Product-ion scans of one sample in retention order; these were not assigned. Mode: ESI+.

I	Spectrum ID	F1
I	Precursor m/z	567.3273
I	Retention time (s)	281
mz	Intensity
111.045	36
120.080	42
133.087	100
137.060	45
155.070	30
177.112	42
180.103	63
303.168	46
564.296	27
564.789	35
$$$$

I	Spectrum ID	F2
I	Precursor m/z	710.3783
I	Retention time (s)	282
mz	Intensity
120.081	28
180.101	14
219.147	53
233.164	22
247.144	100
248.146	17
360.226	38
397.169	14
418.234	28
457.233	21
$$$$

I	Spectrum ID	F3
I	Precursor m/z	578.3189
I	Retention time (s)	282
mz	Intensity
120.079	38
133.085	58
136.077	36
180.102	100
261.129	33
303.170	68
349.181	42
393.208	47
437.236	52
481.263	38
$$$$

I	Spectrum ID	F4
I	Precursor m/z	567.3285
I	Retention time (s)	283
mz	Intensity
111.044	34
120.080	56
124.078	30
131.068	38
133.086	100
177.111	49
180.101	53
267.148	41
295.143	32
303.167	30
$$$$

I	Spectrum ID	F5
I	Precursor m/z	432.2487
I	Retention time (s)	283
mz	Intensity
166.086	20
180.102	26
193.096	54
205.096	11
263.175	26
264.178	12
307.164	20
308.172	100
309.175	15
432.250	28
$$$$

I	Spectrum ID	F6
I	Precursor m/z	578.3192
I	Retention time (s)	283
mz	Intensity
133.085	67
159.092	49
180.101	100
217.106	66
261.130	72
303.169	49
305.156	62
349.184	67
393.209	53
437.234	73
$$$$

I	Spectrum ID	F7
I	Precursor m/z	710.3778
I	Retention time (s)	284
mz	Intensity
120.081	43
180.103	28
215.139	17
219.148	92
233.164	25
247.144	100
248.145	33
303.171	17
360.230	24
457.231	28
$$$$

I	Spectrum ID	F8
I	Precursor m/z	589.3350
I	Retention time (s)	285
mz	Intensity
120.080	42
133.086	100
137.058	38
155.069	37
177.111	62
180.105	70
393.210	40
586.300	67
586.803	66
587.298	50
$$$$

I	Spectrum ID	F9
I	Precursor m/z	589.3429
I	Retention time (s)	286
mz	Intensity
111.045	33
133.087	100
136.077	25
137.058	33
155.070	34
177.112	38
180.101	36
243.122	31
263.143	26
586.806	25
$$$$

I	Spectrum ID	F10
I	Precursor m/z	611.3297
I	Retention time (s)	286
mz	Intensity
133.086	13
180.102	27
303.171	16
343.166	15
344.169	17
437.236	15
608.316	26
608.817	37
609.319	23
611.325	100
$$$$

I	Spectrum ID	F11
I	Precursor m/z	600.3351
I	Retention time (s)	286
mz	Intensity
133.086	92
144.077	51
177.112	82
180.104	91
261.131	63
305.156	69
349.184	91
393.210	94
437.237	100
481.263	56
$$$$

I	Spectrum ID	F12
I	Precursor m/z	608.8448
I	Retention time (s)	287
mz	Intensity
133.086	16
180.103	28
343.165	100
344.169	30
349.182	14
393.208	11
437.238	11
464.216	13
465.227	9
607.314	20
$$$$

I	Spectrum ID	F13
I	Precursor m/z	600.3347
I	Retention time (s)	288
mz	Intensity
133.086	79
166.085	41
180.102	100
195.120	41
261.128	49
305.158	38
349.185	56
393.207	87
437.235	87
481.258	38
$$$$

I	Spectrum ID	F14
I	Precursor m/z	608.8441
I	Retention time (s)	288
mz	Intensity
133.086	18
177.111	9
180.101	18
303.171	11
343.166	100
344.169	33
437.239	8
464.216	8
466.234	10
607.314	17
$$$$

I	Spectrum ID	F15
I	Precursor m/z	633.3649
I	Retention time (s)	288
mz	Intensity
133.085	50
148.077	42
166.087	51
177.110	42
273.159	45
301.156	47
319.165	46
630.329	100
630.831	86
631.333	57
$$$$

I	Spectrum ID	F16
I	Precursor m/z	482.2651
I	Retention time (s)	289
mz	Intensity
110.071	31
147.043	36
156.077	27
180.102	87
206.117	57
303.171	25
336.229	48
345.144	24
358.189	100
438.295	41
$$$$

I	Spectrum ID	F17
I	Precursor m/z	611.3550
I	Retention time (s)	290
mz	Intensity
111.042	31
133.086	100
155.070	31
166.087	23
177.112	51
180.101	41
343.165	21
344.168	50
608.307	22
609.320	19
$$$$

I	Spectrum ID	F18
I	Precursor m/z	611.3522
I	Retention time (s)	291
mz	Intensity
111.043	18
133.085	100
137.058	17
166.083	19
177.111	23
180.102	52
243.122	27
303.169	20
343.164	26
344.168	29
$$$$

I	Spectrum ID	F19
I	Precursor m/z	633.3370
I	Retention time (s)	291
mz	Intensity
133.085	19
180.100	14
349.183	12
437.234	11
481.257	12
630.328	31
630.827	31
631.327	20
631.824	13
633.335	100
$$$$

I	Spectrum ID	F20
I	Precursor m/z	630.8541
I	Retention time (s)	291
mz	Intensity
133.085	100
177.110	80
180.099	41
287.147	44
303.168	70
305.154	53
349.180	39
393.207	49
437.234	54
481.259	66
$$$$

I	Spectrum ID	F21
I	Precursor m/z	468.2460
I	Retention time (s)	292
mz	Intensity
271.141	4
285.158	15
343.162	21
344.171	100
345.173	20
468.245	10
$$$$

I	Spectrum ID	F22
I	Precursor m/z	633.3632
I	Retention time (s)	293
mz	Intensity
111.044	22
133.084	100
137.059	25
155.067	26
177.111	57
180.102	36
199.096	31
343.162	27
630.324	25
630.826	28
$$$$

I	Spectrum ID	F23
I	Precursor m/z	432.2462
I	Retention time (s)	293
mz	Intensity
166.085	22
180.100	80
193.096	58
194.099	15
205.095	28
263.173	36
307.164	33
308.170	100
309.173	15
432.245	22
$$$$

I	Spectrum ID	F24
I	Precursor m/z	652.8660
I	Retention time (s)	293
mz	Intensity
133.085	100
177.110	70
180.100	55
229.152	54
303.166	40
305.154	49
349.181	74
393.208	43
437.232	70
481.257	61
$$$$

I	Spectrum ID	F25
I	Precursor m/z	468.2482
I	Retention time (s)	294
mz	Intensity
271.143	5
285.159	22
286.162	5
343.164	19
344.172	100
345.175	21
468.248	9
$$$$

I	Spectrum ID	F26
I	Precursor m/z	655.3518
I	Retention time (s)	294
mz	Intensity
133.085	21
180.101	10
349.181	10
393.208	17
437.234	11
481.257	9
652.339	33
652.843	20
653.344	16
655.349	100
$$$$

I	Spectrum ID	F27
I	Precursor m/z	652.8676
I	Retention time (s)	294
mz	Intensity
133.086	100
155.071	26
177.111	36
180.101	41
261.129	25
305.155	27
349.183	49
393.207	35
437.235	45
481.258	38
$$$$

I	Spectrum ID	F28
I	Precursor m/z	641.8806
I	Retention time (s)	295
mz	Intensity
133.085	100
177.111	71
180.102	63
303.171	42
359.160	56
393.207	56
437.234	41
454.200	40
481.255	52
497.212	53
$$$$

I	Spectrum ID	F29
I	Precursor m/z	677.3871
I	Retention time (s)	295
mz	Intensity
111.043	21
133.086	61
177.110	36
180.102	43
305.156	24
358.195	25
481.260	24
674.352	100
674.853	92
675.356	52
$$$$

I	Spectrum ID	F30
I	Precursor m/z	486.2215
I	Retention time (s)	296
mz	Intensity
138.091	54
168.064	78
180.101	28
182.080	57
229.153	40
289.116	28
304.116	20
345.142	93
346.147	21
349.138	100
$$$$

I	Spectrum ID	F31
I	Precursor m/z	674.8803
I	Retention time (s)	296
mz	Intensity
133.085	100
177.112	83
261.129	40
287.146	38
305.156	44
349.181	58
393.209	53
437.236	60
481.258	61
525.287	41
$$$$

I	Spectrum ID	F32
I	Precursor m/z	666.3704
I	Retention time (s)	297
mz	Intensity
133.084	100
177.112	56
180.101	41
239.146	32
303.170	24
349.184	24
393.205	43
437.234	52
481.258	49
525.286	33
$$$$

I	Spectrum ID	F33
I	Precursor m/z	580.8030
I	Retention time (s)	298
mz	Intensity
120.080	10
129.101	19
180.101	26
187.107	28
215.137	100
217.133	20
227.100	11
244.130	11
245.127	29
358.212	16
$$$$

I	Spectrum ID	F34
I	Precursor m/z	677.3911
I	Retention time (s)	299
mz	Intensity
133.085	100
155.070	17
175.094	18
177.112	24
180.100	21
243.122	14
341.148	14
430.194	16
437.233	14
674.852	15
$$$$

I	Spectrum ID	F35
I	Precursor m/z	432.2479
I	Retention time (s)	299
mz	Intensity
124.076	13
180.101	100
181.104	9
193.097	28
263.174	19
303.169	20
307.164	14
308.172	57
309.174	10
432.250	16
$$$$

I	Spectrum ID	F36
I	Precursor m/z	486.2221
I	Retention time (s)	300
mz	Intensity
138.092	38
168.065	71
180.101	23
182.080	52
229.153	23
289.116	28
345.142	100
346.146	24
349.137	83
484.297	22
$$$$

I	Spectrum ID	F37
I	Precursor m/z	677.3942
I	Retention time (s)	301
mz	Intensity
111.045	14
120.081	12
133.085	100
177.111	41
180.101	21
221.139	19
283.171	14
287.149	11
327.199	12
430.199	22
$$$$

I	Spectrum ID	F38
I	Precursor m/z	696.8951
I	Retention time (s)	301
mz	Intensity
120.079	25
133.086	100
177.112	41
180.101	27
217.136	40
245.129	39
349.183	22
437.235	34
481.259	29
525.289	25
$$$$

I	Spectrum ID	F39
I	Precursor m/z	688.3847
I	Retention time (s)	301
mz	Intensity
133.085	82
180.102	70
301.155	51
303.165	89
305.155	55
349.180	72
393.209	86
437.237	57
481.260	93
525.287	100
$$$$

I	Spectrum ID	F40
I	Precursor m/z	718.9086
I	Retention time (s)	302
mz	Intensity
133.086	100
177.112	67
261.133	33
305.156	56
349.185	38
393.207	50
437.237	45
481.260	60
525.286	53
569.312	49
$$$$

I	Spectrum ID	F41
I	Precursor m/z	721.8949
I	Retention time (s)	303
mz	Intensity
133.085	22
177.112	11
393.209	14
437.233	11
481.261	11
525.283	14
718.378	17
718.884	32
719.383	12
721.892	100
$$$$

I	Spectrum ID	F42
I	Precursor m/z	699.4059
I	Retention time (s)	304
mz	Intensity
133.086	100
137.059	24
155.068	14
166.088	19
177.111	47
180.101	28
225.111	14
239.146	16
243.125	18
303.167	20
$$$$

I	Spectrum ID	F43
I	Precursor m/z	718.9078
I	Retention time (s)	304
mz	Intensity
133.085	100
177.112	52
180.101	35
221.137	25
305.156	21
393.206	23
437.232	36
472.207	29
481.262	27
569.305	25
$$$$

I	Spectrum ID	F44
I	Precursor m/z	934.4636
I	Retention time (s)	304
mz	Intensity
120.080	10
226.117	44
352.163	12
355.160	100
502.226	11
583.305	54
584.307	27
706.317	36
707.317	20
934.466	23
$$$$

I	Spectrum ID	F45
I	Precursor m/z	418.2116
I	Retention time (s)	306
mz	Intensity
120.080	5
124.074	5
166.086	6
180.102	14
235.122	9
249.137	7
294.136	100
295.140	21
303.170	5
418.210	6
$$$$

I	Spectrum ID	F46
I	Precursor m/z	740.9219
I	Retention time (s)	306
mz	Intensity
133.085	61
177.111	100
287.148	30
303.171	29
305.159	28
349.181	29
393.209	32
437.235	46
481.263	53
525.289	38
$$$$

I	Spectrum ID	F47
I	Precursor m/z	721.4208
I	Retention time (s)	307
mz	Intensity
133.086	100
155.069	15
177.112	65
180.102	47
199.095	15
221.136	12
303.169	22
419.227	17
472.206	66
473.209	29
$$$$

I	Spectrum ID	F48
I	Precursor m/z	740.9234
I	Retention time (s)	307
mz	Intensity
133.086	100
155.070	29
177.112	44
180.101	32
199.097	17
243.121	16
349.182	23
437.233	19
525.286	19
569.313	16
$$$$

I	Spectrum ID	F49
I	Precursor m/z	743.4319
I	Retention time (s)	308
mz	Intensity
133.085	100
155.070	21
177.111	59
180.102	33
188.104	12
239.148	13
303.169	15
375.204	16
740.893	15
741.394	18
$$$$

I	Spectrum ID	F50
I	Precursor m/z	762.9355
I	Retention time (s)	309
mz	Intensity
133.085	100
177.111	39
180.101	58
261.129	30
303.170	45
349.184	45
393.206	52
437.235	28
481.260	34
525.287	50
$$$$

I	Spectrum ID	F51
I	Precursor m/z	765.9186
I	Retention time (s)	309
mz	Intensity
133.086	25
177.111	13
180.101	16
303.166	12
437.237	11
481.261	11
762.408	11
762.908	18
763.403	13
765.916	100
$$$$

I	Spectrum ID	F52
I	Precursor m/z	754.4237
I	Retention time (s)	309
mz	Intensity
133.085	100
177.111	60
180.102	71
303.169	60
305.160	44
393.208	34
437.233	54
481.260	55
525.290	59
569.310	38
$$$$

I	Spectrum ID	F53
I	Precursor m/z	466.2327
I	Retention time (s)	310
mz	Intensity
180.101	37
193.097	29
205.097	46
233.090	23
251.102	24
297.158	37
341.148	39
342.157	100
343.161	25
466.233	26
$$$$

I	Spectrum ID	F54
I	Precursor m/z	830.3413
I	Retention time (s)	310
mz	Intensity
180.102	100
181.105	9
303.170	92
304.172	15
305.176	4
403.095	17
528.177	16
$$$$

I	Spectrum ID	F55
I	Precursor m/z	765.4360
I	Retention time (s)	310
mz	Intensity
113.060	18
131.069	18
133.085	100
177.112	44
180.101	26
243.124	18
303.167	27
331.177	18
622.237	24
762.406	22
$$$$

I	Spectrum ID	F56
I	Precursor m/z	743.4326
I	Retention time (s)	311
mz	Intensity
110.069	12
133.085	73
136.075	12
155.070	14
180.101	100
303.170	73
304.171	11
317.111	11
452.187	11
620.176	13
$$$$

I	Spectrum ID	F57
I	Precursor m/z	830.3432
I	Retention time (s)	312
mz	Intensity
133.087	5
138.091	5
180.101	100
181.105	14
303.170	90
304.172	14
403.093	17
404.099	5
528.179	14
529.180	5
$$$$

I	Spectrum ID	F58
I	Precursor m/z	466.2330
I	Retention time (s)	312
mz	Intensity
110.071	51
156.076	81
180.102	67
193.096	31
207.112	38
297.158	31
341.146	37
342.157	100
343.165	35
422.300	37
$$$$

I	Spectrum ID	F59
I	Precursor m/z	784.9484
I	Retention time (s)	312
mz	Intensity
133.085	100
166.086	28
175.096	24
177.112	58
180.100	43
303.170	63
305.157	33
481.260	39
525.290	48
569.314	31
$$$$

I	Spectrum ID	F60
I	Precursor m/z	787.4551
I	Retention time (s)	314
mz	Intensity
133.085	100
155.072	20
159.095	19
177.111	53
180.103	30
239.146	20
283.177	22
303.168	28
393.205	19
525.291	19
$$$$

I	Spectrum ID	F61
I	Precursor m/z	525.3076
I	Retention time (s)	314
mz	Intensity
120.081	13
133.086	21
166.087	18
175.123	16
180.100	33
343.162	12
357.183	30
374.207	16
402.202	100
403.205	22
$$$$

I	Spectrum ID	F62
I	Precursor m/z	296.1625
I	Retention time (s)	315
mz	Intensity
110.060	71
124.075	60
136.075	58
164.070	67
211.123	65
225.138	39
270.135	28
271.142	26
283.144	37
285.159	100
$$$$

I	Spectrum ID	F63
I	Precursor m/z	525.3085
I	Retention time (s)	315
mz	Intensity
166.087	17
180.101	44
232.098	19
303.173	22
343.165	22
357.181	23
374.207	17
402.202	100
403.098	16
403.206	23
$$$$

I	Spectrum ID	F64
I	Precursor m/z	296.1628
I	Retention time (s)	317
mz	Intensity
110.060	65
124.076	100
125.083	35
136.076	56
164.071	61
211.123	53
225.138	46
269.128	28
283.144	34
285.160	93
$$$$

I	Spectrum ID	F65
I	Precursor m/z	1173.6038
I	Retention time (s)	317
mz	Intensity
343.166	14
467.240	4
591.319	100
592.321	36
593.323	8
$$$$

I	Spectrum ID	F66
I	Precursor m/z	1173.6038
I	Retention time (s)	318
mz	Intensity
343.165	18
344.169	5
467.240	5
591.319	100
592.322	34
593.325	8
$$$$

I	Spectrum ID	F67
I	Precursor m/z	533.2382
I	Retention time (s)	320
mz	Intensity
161.058	100
166.086	38
180.101	76
187.075	32
197.096	26
215.105	29
227.105	28
243.103	28
343.167	28
369.205	38
$$$$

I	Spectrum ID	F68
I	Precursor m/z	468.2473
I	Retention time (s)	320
mz	Intensity
110.070	14
156.076	13
180.102	30
245.111	10
297.157	8
342.155	8
343.164	12
345.144	100
346.149	20
422.301	18
$$$$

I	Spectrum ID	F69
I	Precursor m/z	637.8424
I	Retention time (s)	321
mz	Intensity
120.081	15
185.165	17
186.087	15
226.118	37
229.154	100
230.157	14
333.155	27
343.165	11
345.145	20
355.163	30
$$$$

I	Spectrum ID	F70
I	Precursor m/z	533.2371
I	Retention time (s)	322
mz	Intensity
133.062	36
147.116	37
159.090	70
161.059	100
180.102	73
289.154	39
301.155	37
339.198	41
343.165	60
345.144	34
$$$$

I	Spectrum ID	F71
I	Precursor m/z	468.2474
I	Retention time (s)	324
mz	Intensity
124.076	37
166.085	36
180.100	100
181.102	27
200.143	30
301.157	27
343.166	56
344.169	30
345.146	76
466.288	32
$$$$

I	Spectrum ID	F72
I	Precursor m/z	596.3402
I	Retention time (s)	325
mz	Intensity
343.165	40
344.172	100
345.174	48
346.176	10
468.246	9
469.253	12
470.261	11
593.330	15
594.335	13
$$$$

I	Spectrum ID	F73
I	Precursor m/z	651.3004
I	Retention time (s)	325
mz	Intensity
124.075	10
138.090	6
180.102	100
181.103	11
277.211	5
303.171	65
304.172	16
343.164	7
347.122	15
349.139	8
$$$$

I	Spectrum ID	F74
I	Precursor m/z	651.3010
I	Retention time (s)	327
mz	Intensity
124.077	11
166.085	19
180.101	100
181.103	12
215.140	12
303.097	12
303.170	53
304.171	11
343.164	23
591.317	11
$$$$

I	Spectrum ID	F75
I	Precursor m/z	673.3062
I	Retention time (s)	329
mz	Intensity
124.074	75
166.086	35
180.101	100
200.139	48
209.127	44
303.169	50
324.106	72
343.165	50
445.158	51
613.285	31
$$$$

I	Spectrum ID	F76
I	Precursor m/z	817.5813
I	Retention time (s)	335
mz	Intensity
180.102	41
260.160	31
303.169	41
337.254	35
355.262	100
373.271	92
374.276	39
412.194	32
543.290	48
591.318	31
$$$$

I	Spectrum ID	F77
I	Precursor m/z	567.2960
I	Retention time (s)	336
mz	Intensity
166.086	48
180.100	100
183.117	49
187.107	44
187.146	43
189.163	44
191.178	74
343.166	75
405.315	55
565.362	51
$$$$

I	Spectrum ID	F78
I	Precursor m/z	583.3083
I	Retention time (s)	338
mz	Intensity
124.075	69
166.086	57
180.102	70
249.158	84
293.148	95
343.163	100
414.237	50
458.229	57
581.365	55
583.312	94
$$$$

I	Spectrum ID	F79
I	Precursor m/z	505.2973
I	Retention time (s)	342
mz	Intensity
124.075	51
147.115	26
166.088	49
180.101	72
307.141	34
343.165	100
344.168	38
345.143	25
502.372	66
503.373	36
$$$$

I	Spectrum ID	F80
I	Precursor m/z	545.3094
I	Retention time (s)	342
mz	Intensity
180.102	27
271.142	41
297.159	44
298.165	24
343.164	18
419.219	32
420.225	32
421.234	100
422.236	34
545.312	21
$$$$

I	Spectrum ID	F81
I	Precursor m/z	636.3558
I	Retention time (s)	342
mz	Intensity
180.103	73
187.143	42
211.144	100
301.154	56
303.129	35
303.164	32
343.165	60
387.190	49
464.216	46
465.222	37
$$$$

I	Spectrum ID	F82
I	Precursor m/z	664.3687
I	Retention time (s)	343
mz	Intensity
180.102	66
231.111	42
249.123	96
303.166	34
315.169	61
343.164	100
397.196	33
398.208	53
521.272	71
591.312	49
$$$$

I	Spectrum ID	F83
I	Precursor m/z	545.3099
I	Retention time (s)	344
mz	Intensity
180.101	47
271.143	30
297.157	39
298.166	26
343.164	26
406.211	29
419.217	37
421.235	100
422.237	38
545.310	25
$$$$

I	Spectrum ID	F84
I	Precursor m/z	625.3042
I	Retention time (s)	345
mz	Intensity
169.100	15
180.101	19
183.116	16
185.132	18
191.179	23
213.127	14
343.161	12
540.002	18
622.028	100
623.031	39
$$$$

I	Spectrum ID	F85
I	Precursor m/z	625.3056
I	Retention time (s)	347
mz	Intensity
169.101	11
180.102	27
185.132	12
191.178	11
301.154	13
303.168	15
327.130	12
540.004	15
622.027	100
623.032	38
$$$$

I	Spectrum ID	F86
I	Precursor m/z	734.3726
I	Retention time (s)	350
mz	Intensity
180.101	100
181.105	20
303.169	78
304.173	19
307.128	63
308.130	19
321.110	12
343.164	25
432.214	12
591.318	13
$$$$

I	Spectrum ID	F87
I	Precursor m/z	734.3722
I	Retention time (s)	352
mz	Intensity
124.075	13
180.101	100
239.140	15
301.148	14
303.169	47
304.172	17
307.128	31
343.164	20
344.168	15
591.312	23
$$$$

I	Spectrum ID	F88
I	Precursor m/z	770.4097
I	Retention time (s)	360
mz	Intensity
180.101	40
208.096	76
303.167	38
343.164	97
357.181	54
522.260	58
591.317	43
646.332	100
647.338	46
770.412	82
$$$$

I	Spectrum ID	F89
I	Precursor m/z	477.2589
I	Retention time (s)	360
mz	Intensity
166.085	64
180.100	54
184.076	35
212.068	24
285.195	64
310.176	25
343.165	43
345.218	100
346.220	27
382.344	40
$$$$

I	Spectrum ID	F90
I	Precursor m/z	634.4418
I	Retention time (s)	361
mz	Intensity
180.100	20
202.082	18
209.128	100
210.130	16
245.150	22
329.147	46
330.149	17
390.299	16
396.288	16
634.441	28
$$$$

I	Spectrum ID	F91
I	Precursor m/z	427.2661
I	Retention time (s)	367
mz	Intensity
162.112	7
166.085	22
180.102	12
275.140	6
301.154	7
343.166	16
344.161	8
355.259	10
425.293	7
427.265	100
$$$$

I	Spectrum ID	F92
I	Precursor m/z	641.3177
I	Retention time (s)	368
mz	Intensity
180.101	100
208.096	24
273.160	16
303.169	29
308.112	48
373.119	17
374.129	16
398.207	40
498.211	15
639.280	17
$$$$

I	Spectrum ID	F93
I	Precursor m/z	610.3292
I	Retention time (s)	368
mz	Intensity
124.075	8
180.102	100
181.105	13
182.081	5
287.139	14
303.170	31
304.172	12
305.148	12
343.164	9
484.242	7
$$$$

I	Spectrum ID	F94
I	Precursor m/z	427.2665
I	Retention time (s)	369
mz	Intensity
124.076	7
145.099	9
164.068	8
166.088	14
180.103	12
197.129	7
219.174	17
335.236	9
343.164	18
427.267	100
$$$$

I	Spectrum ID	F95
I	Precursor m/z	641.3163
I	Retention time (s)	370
mz	Intensity
124.075	33
166.085	25
180.102	100
206.082	29
208.097	35
301.156	20
303.169	35
308.112	61
373.125	18
398.206	35
$$$$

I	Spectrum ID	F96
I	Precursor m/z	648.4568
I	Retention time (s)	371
mz	Intensity
145.133	12
222.161	12
223.144	100
224.148	17
241.154	16
259.165	18
388.283	12
390.300	20
646.442	13
648.456	34
$$$$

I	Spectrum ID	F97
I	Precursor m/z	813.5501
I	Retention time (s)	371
mz	Intensity
166.084	40
180.100	45
303.168	40
343.164	53
353.248	30
371.260	61
392.310	34
427.262	29
591.318	100
592.325	33
$$$$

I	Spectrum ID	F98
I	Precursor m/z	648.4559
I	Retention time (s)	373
mz	Intensity
157.132	24
166.086	27
180.102	35
223.144	100
241.154	33
301.154	25
343.164	60
344.168	24
390.304	30
396.289	23
$$$$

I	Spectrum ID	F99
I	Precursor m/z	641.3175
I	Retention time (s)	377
mz	Intensity
180.102	100
208.097	17
280.117	11
303.169	36
308.113	67
309.114	15
393.165	11
398.206	52
399.209	19
516.232	15
$$$$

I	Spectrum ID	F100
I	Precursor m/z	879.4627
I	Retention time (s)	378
mz	Intensity
303.168	13
343.164	15
373.272	13
508.243	10
591.315	14
592.321	13
631.312	83
632.315	41
633.321	14
879.464	100
$$$$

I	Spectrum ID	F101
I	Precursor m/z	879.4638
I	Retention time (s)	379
mz	Intensity
303.168	9
343.167	11
373.276	8
587.287	8
591.313	15
631.312	77
632.315	40
633.326	8
755.379	8
879.464	100
$$$$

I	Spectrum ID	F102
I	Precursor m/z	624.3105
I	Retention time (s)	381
mz	Intensity
299.138	10
301.155	14
414.177	14
468.212	26
477.989	7
482.227	7
540.007	12
587.284	8
605.297	11
622.030	100
$$$$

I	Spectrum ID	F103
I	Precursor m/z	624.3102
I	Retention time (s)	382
mz	Intensity
180.101	4
301.154	9
393.971	4
414.178	5
468.211	10
477.988	6
540.006	15
558.016	5
587.287	4
622.030	100
$$$$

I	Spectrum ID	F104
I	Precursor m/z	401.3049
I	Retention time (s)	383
mz	Intensity
120.081	13
121.089	11
124.075	13
148.112	24
166.086	81
180.102	100
181.105	12
374.206	22
387.214	31
388.219	11
$$$$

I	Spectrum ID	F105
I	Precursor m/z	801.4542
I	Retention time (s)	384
mz	Intensity
148.112	17
180.102	52
209.128	26
303.170	100
304.172	25
374.207	24
387.215	49
499.289	23
511.291	88
512.293	26
$$$$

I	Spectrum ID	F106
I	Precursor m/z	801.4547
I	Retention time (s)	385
mz	Intensity
180.102	52
209.129	21
303.170	100
304.173	24
374.207	30
387.215	45
499.290	19
511.291	86
512.293	31
676.369	18
$$$$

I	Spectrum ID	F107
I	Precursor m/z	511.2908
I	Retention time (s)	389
mz	Intensity
124.075	57
145.105	41
166.086	62
173.130	45
180.103	81
212.151	35
323.206	39
343.169	100
413.269	45
509.356	34
$$$$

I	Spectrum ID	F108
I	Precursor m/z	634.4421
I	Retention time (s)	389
mz	Intensity
204.102	20
209.128	100
220.097	58
222.112	82
227.140	17
245.149	33
301.155	21
388.283	24
390.299	34
634.441	52
$$$$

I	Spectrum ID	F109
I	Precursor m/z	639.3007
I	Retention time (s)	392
mz	Intensity
180.102	26
222.112	100
223.110	31
301.155	94
302.158	24
329.148	20
429.165	97
431.180	62
432.183	26
516.230	34
$$$$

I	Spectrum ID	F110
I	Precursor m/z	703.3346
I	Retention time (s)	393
mz	Intensity
290.102	24
343.165	100
453.165	21
454.172	22
455.180	25
578.249	59
579.252	22
591.318	53
592.319	22
703.333	26
$$$$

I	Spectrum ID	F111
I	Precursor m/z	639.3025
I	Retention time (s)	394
mz	Intensity
180.102	35
220.097	23
222.113	42
301.154	100
302.157	29
303.167	39
347.193	24
429.166	54
431.181	54
516.232	32
$$$$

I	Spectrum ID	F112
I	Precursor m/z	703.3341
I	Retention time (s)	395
mz	Intensity
290.103	26
292.116	19
343.165	100
453.165	27
454.171	30
455.182	38
578.249	56
579.250	21
591.318	51
703.332	27
$$$$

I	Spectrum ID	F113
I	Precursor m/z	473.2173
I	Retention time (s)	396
mz	Intensity
145.102	75
159.116	100
166.085	60
171.118	77
183.117	85
197.132	62
211.146	76
343.165	62
346.162	67
355.260	62
$$$$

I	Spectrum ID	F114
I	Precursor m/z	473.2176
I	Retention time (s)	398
mz	Intensity
143.084	93
145.101	100
147.117	66
157.101	91
159.116	79
180.102	63
187.112	63
309.258	87
355.261	86
372.261	71
$$$$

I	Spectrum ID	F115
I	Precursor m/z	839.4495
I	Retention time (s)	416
mz	Intensity
130.065	8
166.086	19
180.101	12
291.171	28
292.173	6
295.144	100
296.148	21
303.171	23
304.173	4
420.230	5
$$$$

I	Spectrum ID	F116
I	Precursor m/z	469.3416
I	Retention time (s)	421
mz	Intensity
149.132	39
166.086	49
180.103	43
343.167	46
344.154	54
345.157	68
355.264	39
431.281	37
452.315	69
469.342	100
$$$$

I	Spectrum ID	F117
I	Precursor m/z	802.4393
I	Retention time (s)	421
mz	Intensity
180.101	100
301.158	15
301.171	14
303.170	88
387.191	77
388.193	21
503.354	17
512.274	43
513.277	16
677.347	14
$$$$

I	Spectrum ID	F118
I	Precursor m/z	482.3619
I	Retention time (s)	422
mz	Intensity
103.039	4
162.113	100
163.116	7
322.148	4
424.179	11
482.364	39
$$$$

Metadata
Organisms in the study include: Homo sapiens, Rattus norvegicus
Mass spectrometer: maXis
Preparation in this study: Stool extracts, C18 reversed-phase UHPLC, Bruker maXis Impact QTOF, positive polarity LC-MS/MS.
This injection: material: stool; method: C18 RP-UHPLC, positive mode, Bruker maXis Impact
Data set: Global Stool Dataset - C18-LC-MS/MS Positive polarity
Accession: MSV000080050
